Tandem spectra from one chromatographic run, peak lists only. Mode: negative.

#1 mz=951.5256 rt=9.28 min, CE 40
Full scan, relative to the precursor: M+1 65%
208.8586  17
221.1201  36
279.9995  17
281.7731  21
301.0025  100
500.7551  19
514.9518  17
710.0206  35

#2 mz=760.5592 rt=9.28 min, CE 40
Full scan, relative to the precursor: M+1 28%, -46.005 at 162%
245.1652  27
300.9252  33
300.9818  100
522.9665  36
523.0577  31
530.2573  29
703.9359  35

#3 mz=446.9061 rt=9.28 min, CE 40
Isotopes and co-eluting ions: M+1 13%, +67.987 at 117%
81.0344  4
123.0441  14
124.0490  5
146.9602  47
174.9554  100
174.9768  4
225.0072  7
242.9432  43
300.9914  11
310.9348  5

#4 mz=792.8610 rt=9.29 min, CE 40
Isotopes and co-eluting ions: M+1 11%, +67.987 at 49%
73.0213  22
112.9861  38
138.9100  27
154.1483  26
160.1072  25
213.0760  34
300.9991  100
364.7253  30
638.1115  29

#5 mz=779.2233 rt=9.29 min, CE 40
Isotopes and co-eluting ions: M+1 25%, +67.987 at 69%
132.0486  14
140.9702  13
202.1393  14
204.9623  15
300.9821  100
507.2766  30
710.4440  24
722.9216  16

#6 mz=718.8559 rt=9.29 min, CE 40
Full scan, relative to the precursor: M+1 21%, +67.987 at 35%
76.9817  30
159.0717  30
256.2397  31
282.2526  51
300.9950  100

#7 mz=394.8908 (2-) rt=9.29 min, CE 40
102.9477  67
114.0198  20
131.0468  14
146.9377  100
152.9970  20
190.9278  95
214.7208  24
258.9198  21
280.2693  14
377.2805  31

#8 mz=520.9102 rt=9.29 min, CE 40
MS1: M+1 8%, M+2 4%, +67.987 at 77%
78.9578  13
112.9845  100
180.9725  15
196.0371  11
248.9607  48
255.2331  97
300.9922  9
316.9482  15
452.2786  83
453.2822  10

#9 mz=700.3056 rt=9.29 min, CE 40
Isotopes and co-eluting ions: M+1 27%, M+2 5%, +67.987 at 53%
54.0829  8
97.9318  8
111.1186  9
112.9858  100
137.1781  10
180.9740  17
258.1910  10
300.9883  84
524.3269  9

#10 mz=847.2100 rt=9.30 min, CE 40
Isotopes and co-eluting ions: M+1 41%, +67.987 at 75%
118.9941  19
300.9855  100
417.3628  18
455.5555  18
667.0901  16
711.3169  30

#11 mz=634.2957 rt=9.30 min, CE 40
112.9854  21
117.1027  17
131.0022  14
301.0009  100
312.2958  31
346.3621  16
363.2782  17
436.2194  16

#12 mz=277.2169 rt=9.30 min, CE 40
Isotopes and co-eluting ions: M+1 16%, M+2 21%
140.9968  17
146.0832  12
147.0827  32
192.9915  30
209.0060  15
216.9940  30
228.9919  27
233.1905  100
236.9984  14
256.9881  39

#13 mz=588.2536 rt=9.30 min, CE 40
78.9583  14
112.9845  26
140.0120  6
196.0398  16
248.9628  9
255.2329  100
300.9668  9
301.0081  19
452.2783  85
520.2655  39

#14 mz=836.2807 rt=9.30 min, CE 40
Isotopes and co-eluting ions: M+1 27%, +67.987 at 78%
67.0190  20
84.8915  22
112.9852  24
248.9624  24
254.0102  21
300.9774  100
394.1850  22
711.1312  39
816.0443  29

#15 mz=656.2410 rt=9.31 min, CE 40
78.9584  17
112.9853  17
255.2331  100
300.9713  54
301.0145  40
309.3224  11
452.2801  56
520.2739  31

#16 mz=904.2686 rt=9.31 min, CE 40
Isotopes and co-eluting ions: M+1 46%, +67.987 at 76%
112.9850  55
300.9727  100
301.0145  99
711.7605  68

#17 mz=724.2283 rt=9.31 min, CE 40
87.9180  12
112.9857  16
255.2359  28
300.9906  100
304.7180  11
434.0829  15
452.2824  18
586.2964  12
710.9216  26

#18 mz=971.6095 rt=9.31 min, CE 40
82.9333  21
114.9821  29
255.2364  100
300.9456  39
301.0058  90
367.7025  23
452.2843  71
544.8275  26
711.2944  41

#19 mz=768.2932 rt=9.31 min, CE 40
78.9579  19
112.9853  7
168.0431  5
279.2004  3
279.2331  100
280.2362  38
281.2484  59
300.9921  6
385.1568  3
686.9103  2

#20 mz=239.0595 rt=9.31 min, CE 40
74.9896  6
91.0209  7
102.9557  15
149.0092  3
223.0280  100
239.0563  3

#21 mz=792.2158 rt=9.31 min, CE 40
74.9594  5
202.0559  6
213.8033  100
301.0017  29
507.9491  7

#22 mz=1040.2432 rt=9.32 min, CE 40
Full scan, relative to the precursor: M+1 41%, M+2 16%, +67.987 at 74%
104.0980  17
291.0370  20
300.9919  100
671.8331  18

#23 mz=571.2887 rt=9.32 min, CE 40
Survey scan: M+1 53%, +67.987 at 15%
78.9579  28
96.9694  8
152.9826  10
152.9953  58
214.1839  5
223.0051  7
241.0142  10
255.2326  51
301.0015  17
571.2892  100

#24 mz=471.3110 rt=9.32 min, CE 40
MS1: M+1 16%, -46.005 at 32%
67.9795  7
109.0653  14
300.9932  52
350.9395  9
350.9941  8
355.3037  18
409.3145  15
427.3230  45
471.3122  100

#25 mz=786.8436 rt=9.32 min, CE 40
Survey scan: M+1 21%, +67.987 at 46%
89.9861  24
127.8280  27
300.9868  100
389.2320  24
407.4346  25
415.0544  29
609.8801  26

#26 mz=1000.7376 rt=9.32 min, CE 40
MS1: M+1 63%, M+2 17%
78.9585  17
120.1229  7
159.1294  5
279.2329  100
300.9977  35
326.3500  6
359.8994  6
420.4971  6
710.4587  10
1000.7387  62

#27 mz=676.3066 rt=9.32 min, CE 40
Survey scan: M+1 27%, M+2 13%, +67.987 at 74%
99.0898  20
112.9844  100
135.1535  22
300.9708  79
301.0149  67
406.2646  21
541.8519  18
550.6530  20
576.6238  23

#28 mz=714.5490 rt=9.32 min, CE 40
59.0130  4
78.9578  12
140.0125  6
152.9947  7
255.2050  3
255.2330  98
279.2010  4
279.2331  100
300.9844  10
710.1240  4

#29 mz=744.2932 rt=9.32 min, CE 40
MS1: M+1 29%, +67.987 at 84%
112.9851  42
234.9001  19
255.2348  41
281.2488  89
300.9732  100
301.0157  48
662.2003  22
710.0761  42

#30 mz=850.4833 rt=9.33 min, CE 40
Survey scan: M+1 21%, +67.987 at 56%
75.9962  15
84.8650  17
102.0808  15
108.8433  15
279.2374  22
300.9751  100
301.0169  38
710.2499  33
710.3833  27
792.7061  17

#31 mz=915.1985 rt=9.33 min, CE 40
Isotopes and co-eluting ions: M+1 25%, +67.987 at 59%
65.0095  25
80.0233  28
167.2143  26
300.9679  74
301.0112  100
344.3233  30
711.1114  52

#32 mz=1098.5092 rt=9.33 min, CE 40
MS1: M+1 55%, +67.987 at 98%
79.8698  9
84.9879  8
112.9854  19
300.9984  100
712.5928  27
922.5713  11

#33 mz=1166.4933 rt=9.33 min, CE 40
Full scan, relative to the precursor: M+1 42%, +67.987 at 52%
112.9851  18
248.2652  16
300.9345  22
300.9916  100
301.0574  25
416.7304  18
591.0516  19
712.5411  22
1078.5424  21

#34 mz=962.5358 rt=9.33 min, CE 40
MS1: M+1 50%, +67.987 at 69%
112.9780  15
112.9861  39
227.9043  15
241.9684  13
300.9902  100
539.7477  13
709.7734  14
710.0037  14
728.2459  13
811.9070  15

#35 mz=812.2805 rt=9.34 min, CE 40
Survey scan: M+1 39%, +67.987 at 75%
82.1097  8
112.9855  10
214.8764  100
214.9012  24
300.9931  31
365.8125  11
386.0816  10
411.1517  9
653.2057  11

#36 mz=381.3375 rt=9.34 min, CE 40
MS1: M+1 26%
96.9590  5
174.9555  8
176.9604  5
252.9878  4
300.9620  6
301.0048  20
313.2760  5
335.3324  38
340.9833  6
381.3380  100

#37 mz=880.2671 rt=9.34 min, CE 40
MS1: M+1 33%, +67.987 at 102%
66.9677  6
198.0387  7
214.0339  19
214.0596  100
300.9876  34

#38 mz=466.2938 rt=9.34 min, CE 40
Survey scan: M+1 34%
76.0002  3
78.9579  13
154.0276  4
210.0562  7
228.0657  3
241.2204  10
255.2329  100
300.9774  12
324.1755  3
466.2989  44

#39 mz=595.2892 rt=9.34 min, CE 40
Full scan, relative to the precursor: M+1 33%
78.9581  30
96.9687  7
152.9952  39
241.0152  23
279.2332  55
300.9619  9
301.0041  38
315.0532  8
381.9850  5
595.2902  100

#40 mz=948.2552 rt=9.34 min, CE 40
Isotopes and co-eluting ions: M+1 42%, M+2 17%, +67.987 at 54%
118.0208  13
181.0379  19
255.2378  32
300.9819  100
452.2828  36
710.3268  34
750.6895  19

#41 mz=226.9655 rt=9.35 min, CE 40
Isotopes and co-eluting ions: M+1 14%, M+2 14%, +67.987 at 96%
86.9935  6
102.9876  13
114.9876  15
130.9827  78
142.9916  11
152.9954  16
158.9778  100
163.0008  7
178.9947  7
206.9899  10

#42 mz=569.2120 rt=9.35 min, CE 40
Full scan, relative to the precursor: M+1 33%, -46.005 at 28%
78.9579  51
152.9949  100
220.9861  16
269.3336  8
300.9937  28
312.2689  9
433.2378  47
438.7305  10
494.2625  12
501.2302  17

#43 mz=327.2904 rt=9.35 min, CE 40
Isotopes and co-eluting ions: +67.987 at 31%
102.9476  35
146.9378  44
190.9281  24
242.9908  5
266.9884  4
281.2904  5
300.9687  16
301.0127  18
306.9848  4
327.2908  100

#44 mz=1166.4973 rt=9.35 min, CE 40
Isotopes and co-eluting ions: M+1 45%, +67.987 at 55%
111.9050  17
278.9954  19
300.9468  36
301.0019  100
420.0818  19
425.6999  19
510.6236  18
635.7996  18
647.2230  21

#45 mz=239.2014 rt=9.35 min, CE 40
74.9896  6
91.0209  8
102.9557  21
149.0088  3
206.9968  2
214.2596  9
218.9871  2
223.0281  100
239.2016  58

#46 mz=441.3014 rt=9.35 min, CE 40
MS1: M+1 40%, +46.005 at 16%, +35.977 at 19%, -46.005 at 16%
109.0648  69
146.9619  20
174.9555  40
214.1253  89
236.9512  16
287.2415  19
301.0108  13
304.9120  28
397.3165  15
441.3023  100

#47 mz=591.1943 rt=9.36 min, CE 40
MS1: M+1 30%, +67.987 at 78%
78.9578  35
112.9845  37
152.9950  100
174.9796  15
220.9838  27
248.9633  12
301.0056  19
310.9557  11
347.2262  13
455.2200  19

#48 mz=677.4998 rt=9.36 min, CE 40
112.9854  18
121.8673  9
215.0817  100
215.1075  29
300.9876  40
528.9444  12

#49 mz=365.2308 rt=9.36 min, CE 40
59.0127  55
108.9902  9
116.9856  8
132.9817  15
160.9773  20
214.2478  79
228.9661  9
297.2438  100
300.9978  21
365.2307  56

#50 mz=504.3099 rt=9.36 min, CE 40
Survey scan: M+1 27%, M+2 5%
78.9579  15
152.9946  2
168.0425  3
213.8618  6
224.0693  9
242.0790  2
279.2330  100
504.3101  56

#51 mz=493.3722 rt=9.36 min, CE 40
109.0658  60
174.9566  29
255.2365  39
256.2386  30
268.2397  48
300.9645  60
301.0087  100
337.1872  30
351.2054  44
449.3098  28

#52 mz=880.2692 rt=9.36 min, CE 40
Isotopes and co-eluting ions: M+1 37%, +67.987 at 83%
99.0453  11
216.2031  19
216.2280  100
300.9746  25
301.0086  20
802.8864  14

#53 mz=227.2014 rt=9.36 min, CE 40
102.9876  9
114.9877  17
130.9826  78
142.9921  9
152.9965  8
158.9778  92
163.0002  7
178.9940  8
206.9895  11
227.2015  100

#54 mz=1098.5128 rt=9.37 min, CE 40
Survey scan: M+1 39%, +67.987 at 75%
80.9846  10
300.9832  100
396.2166  9
507.7893  10
711.7584  34

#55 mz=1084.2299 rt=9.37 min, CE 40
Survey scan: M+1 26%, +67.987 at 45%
112.9854  20
159.0880  22
198.1770  16
300.9776  100
516.1021  20
518.1193  22
684.6508  19
711.1815  20
916.6396  19

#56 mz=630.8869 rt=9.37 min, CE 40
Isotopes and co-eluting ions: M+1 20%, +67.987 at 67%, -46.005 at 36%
110.9754  23
134.1611  15
147.8329  13
171.1040  16
279.2360  15
290.9500  15
300.9899  100
311.1075  14
314.8934  15
321.7964  17

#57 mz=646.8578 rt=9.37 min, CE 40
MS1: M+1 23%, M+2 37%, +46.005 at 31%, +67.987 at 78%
51.9707  69
78.0516  52
94.0102  55
95.0419  67
190.7890  66
300.9748  100
301.0264  81
370.8189  66
474.3288  55
560.3824  60

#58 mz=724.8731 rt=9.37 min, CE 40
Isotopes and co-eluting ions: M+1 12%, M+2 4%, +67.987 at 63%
112.9857  46
218.0710  100
255.2364  17
300.9902  28
420.3751  14
452.2913  18
495.1840  15

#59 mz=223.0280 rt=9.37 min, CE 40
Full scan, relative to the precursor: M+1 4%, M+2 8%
74.9896  8
93.0003  2
112.9852  1
116.9958  1
149.0087  8
154.9940  1
182.9889  1
202.9931  2
206.9968  4
223.0281  100

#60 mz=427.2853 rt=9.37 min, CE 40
86.9859  24
109.0647  45
112.9846  100
154.9734  31
222.9610  58
290.9482  35
300.9974  30
355.3074  17
383.2948  77
427.2885  71

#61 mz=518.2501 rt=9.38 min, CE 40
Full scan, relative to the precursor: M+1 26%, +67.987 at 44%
78.9578  49
152.9949  100
174.9781  8
192.9893  9
255.2358  9
262.0121  9
282.2549  11
300.9827  49
431.2228  11
518.2494  96

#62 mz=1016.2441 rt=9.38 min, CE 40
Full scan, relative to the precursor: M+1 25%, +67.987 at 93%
84.0320  11
112.9848  12
152.8204  12
300.9966  100
341.3319  15
548.0977  12
709.5794  29
778.2141  14

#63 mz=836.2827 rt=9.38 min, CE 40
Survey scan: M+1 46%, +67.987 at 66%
136.1815  38
235.1681  43
277.9280  42
280.0847  42
301.0038  100

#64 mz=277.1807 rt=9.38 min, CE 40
147.0829  36
191.0723  13
192.9915  35
205.1609  13
209.0058  15
216.9924  17
228.9913  20
233.1649  17
233.1909  100
256.9845  21

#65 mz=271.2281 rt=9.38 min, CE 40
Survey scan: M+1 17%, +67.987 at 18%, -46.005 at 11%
147.0067  3
187.0006  3
202.9600  2
202.9947  5
204.9907  4
225.2221  45
230.9886  4
250.9962  5
253.2194  2
271.2281  100

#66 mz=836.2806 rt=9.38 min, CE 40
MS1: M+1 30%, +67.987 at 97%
213.8653  100
213.8912  21
263.1991  7
300.9879  33
346.8327  7
348.9155  9
425.1057  7

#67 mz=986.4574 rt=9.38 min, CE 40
111.8824  20
240.8887  22
279.2380  57
300.9920  100
482.4943  28
504.9894  29
721.2067  27

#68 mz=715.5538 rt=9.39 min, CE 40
78.9579  20
140.0125  8
152.9969  8
196.0409  4
255.2329  81
256.2368  55
279.2330  100
280.2367  81
300.9705  4
301.0203  3

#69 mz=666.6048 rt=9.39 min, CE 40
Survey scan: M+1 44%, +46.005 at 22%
65.9094  10
300.9731  51
301.0165  21
323.3349  28
420.2002  11
472.4932  11
537.5051  13
666.6091  100

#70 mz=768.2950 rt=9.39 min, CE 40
78.9578  20
112.9852  4
168.0431  4
279.2332  100
280.2360  42
281.2486  66
300.9819  25
309.2831  5
710.7179  5
710.8459  6

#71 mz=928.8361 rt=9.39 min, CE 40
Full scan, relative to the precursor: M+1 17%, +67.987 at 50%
164.8302  15
300.9904  100
622.6442  17
711.1183  28

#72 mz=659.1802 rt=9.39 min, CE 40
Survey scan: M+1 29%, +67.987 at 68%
78.9581  12
81.9851  11
95.8574  10
152.9963  24
165.8342  11
215.8856  100
220.9828  13
279.2368  34
300.9998  33

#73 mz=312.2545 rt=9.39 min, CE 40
74.0236  94
146.9617  17
147.9654  13
149.0979  6
174.9557  30
175.9583  38
268.2672  8
300.9767  19
301.0174  9
312.2588  100

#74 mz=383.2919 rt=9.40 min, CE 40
110.9746  100
150.9541  15
178.9496  26
178.9633  49
214.8394  32
214.8789  15
282.2451  11
300.9957  11
322.9926  11
337.3439  15

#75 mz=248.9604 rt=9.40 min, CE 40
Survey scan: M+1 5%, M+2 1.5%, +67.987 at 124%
112.9844  100
180.9723  4

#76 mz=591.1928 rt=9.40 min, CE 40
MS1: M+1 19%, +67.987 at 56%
78.9579  33
112.9844  69
114.9901  19
152.9949  100
220.9827  34
248.9627  18
250.9680  19
279.2349  16
300.9816  63
455.2235  22

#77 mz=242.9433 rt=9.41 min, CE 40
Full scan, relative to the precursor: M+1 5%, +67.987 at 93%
118.9651  15
146.9603  75
160.9758  3
174.9554  100

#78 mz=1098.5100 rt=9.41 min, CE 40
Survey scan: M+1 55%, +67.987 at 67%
112.9852  30
146.0522  18
158.0432  20
216.1265  76
216.1529  100
300.9756  34
301.0086  24
456.1239  19
594.6282  19
1039.3031  20

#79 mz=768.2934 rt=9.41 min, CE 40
78.9579  19
108.0366  4
214.1837  39
214.2092  8
279.2330  100
280.2365  43
281.2484  65
300.9812  12
309.2813  4
523.1386  4

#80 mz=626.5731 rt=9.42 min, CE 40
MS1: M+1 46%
83.8714  12
93.8889  13
156.8083  12
176.1368  14
211.2372  12
281.2870  24
300.9666  52
301.0120  68
606.6976  15
626.5757  100

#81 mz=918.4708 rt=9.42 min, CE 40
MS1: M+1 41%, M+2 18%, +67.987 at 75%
242.7818  23
300.9870  100
301.0429  27
401.0144  23
711.2637  21

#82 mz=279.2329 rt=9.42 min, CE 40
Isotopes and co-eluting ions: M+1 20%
59.0133  1
190.9950  1
211.0010  1
218.9888  1
238.9971  1
259.0042  2
279.2331  100

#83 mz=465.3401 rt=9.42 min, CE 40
159.1363  2
203.0827  4
255.2332  30
255.2598  3
300.9781  25
301.0215  5
323.1693  5
337.1866  11
351.2042  4
465.3418  100

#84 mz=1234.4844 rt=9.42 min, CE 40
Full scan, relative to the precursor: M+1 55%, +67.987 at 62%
112.9838  39
241.2065  17
300.9657  43
301.0074  100
377.0558  19
709.8427  21
709.9639  36

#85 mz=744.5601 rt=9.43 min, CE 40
65.9704  19
82.0267  21
112.9856  28
227.7677  22
281.2494  100
300.9818  80
301.0378  21
317.6737  21

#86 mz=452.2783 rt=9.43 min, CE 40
78.9579  21
112.9845  55
152.9959  4
180.9720  15
196.0400  8
216.8647  16
248.9610  30
255.2331  100
301.0027  5
452.2785  82

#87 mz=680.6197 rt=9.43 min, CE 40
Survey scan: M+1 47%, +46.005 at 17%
105.0584  7
107.0919  9
167.9151  9
300.9888  64
337.3489  37
383.3576  17
640.9085  8
680.6213  100

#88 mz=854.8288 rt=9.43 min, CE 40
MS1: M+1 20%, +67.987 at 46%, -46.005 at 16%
214.9692  39
214.9951  100
300.9897  43
316.9091  11

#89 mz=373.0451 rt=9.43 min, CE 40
110.9757  18
146.9615  22
174.9578  38
208.9760  46
225.0068  55
300.9673  21
301.0092  27
312.9943  21
357.0140  100
373.0505  40

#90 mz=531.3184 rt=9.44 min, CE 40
102.9484  20
112.9844  14
146.9388  35
190.9295  35
258.9189  14
281.2491  56
300.9751  57
301.0164  31
506.0364  13
531.3262  100

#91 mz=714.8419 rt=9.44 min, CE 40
78.9580  11
140.0119  4
152.9954  3
196.0394  3
255.2331  60
279.2007  2
279.2331  100
300.9785  5
452.2847  4

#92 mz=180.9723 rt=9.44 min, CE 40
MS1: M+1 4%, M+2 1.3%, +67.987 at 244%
71.0127  2
89.0232  2
101.0233  2
112.9844  100
149.0090  2

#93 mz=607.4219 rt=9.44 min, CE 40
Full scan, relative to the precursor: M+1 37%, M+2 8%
67.0746  6
113.9245  6
122.9949  5
124.0045  5
213.7516  11
213.7764  100
227.0842  6
300.9975  28
321.8294  7
321.8920  7

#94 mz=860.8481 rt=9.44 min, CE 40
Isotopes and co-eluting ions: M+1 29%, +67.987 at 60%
274.9704  14
300.9769  100
301.0184  23
349.3750  12
560.0794  17
580.2865  13
711.2053  13
711.3312  37

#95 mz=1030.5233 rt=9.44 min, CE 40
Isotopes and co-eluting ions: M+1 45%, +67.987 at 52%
90.0647  47
112.9849  100
300.9766  98
359.7624  46
403.0048  63
603.0526  61
788.3409  55

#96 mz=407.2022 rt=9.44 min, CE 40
118.9663  13
160.9759  18
213.9861  59
225.2222  45
271.2282  100
277.2207  7
300.9906  16
339.2157  77
339.2874  17
359.1584  11

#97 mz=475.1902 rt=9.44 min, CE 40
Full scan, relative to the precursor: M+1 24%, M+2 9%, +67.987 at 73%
112.9854  6
146.9619  15
174.9576  18
225.2220  50
271.2277  100
279.2375  8
300.9755  8
339.2153  73
407.1757  50
431.3201  5

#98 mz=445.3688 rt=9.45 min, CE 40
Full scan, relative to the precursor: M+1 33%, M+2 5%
81.0334  22
123.0440  74
300.9908  3
445.3687  100

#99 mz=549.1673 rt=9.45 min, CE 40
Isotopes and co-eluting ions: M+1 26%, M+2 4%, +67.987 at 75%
88.9280  2
112.9845  100
180.9724  10
248.9633  6
256.2413  3
277.2172  39
301.0013  13
345.2048  59
413.1973  6
481.3205  3

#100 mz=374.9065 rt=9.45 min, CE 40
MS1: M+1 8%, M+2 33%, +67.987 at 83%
102.9556  100
112.9844  21
170.9452  11
180.9750  4
198.1859  3
213.9373  3
238.9309  22
300.9753  15
301.0173  6
354.9865  5

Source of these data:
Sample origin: Triticum aestivum
Acquired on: Thermo Q Exactive HF-X Orbitrap
Method: negative polarity, C18
Material: grain
Strain: Zhengmai 7698
Extract: 80% methanol
This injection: chromatography: Reversed phase; Thermo Hypersil GOLD C18 (100 x 2.1mm, 1.9um); cultivar: ZM7698
Data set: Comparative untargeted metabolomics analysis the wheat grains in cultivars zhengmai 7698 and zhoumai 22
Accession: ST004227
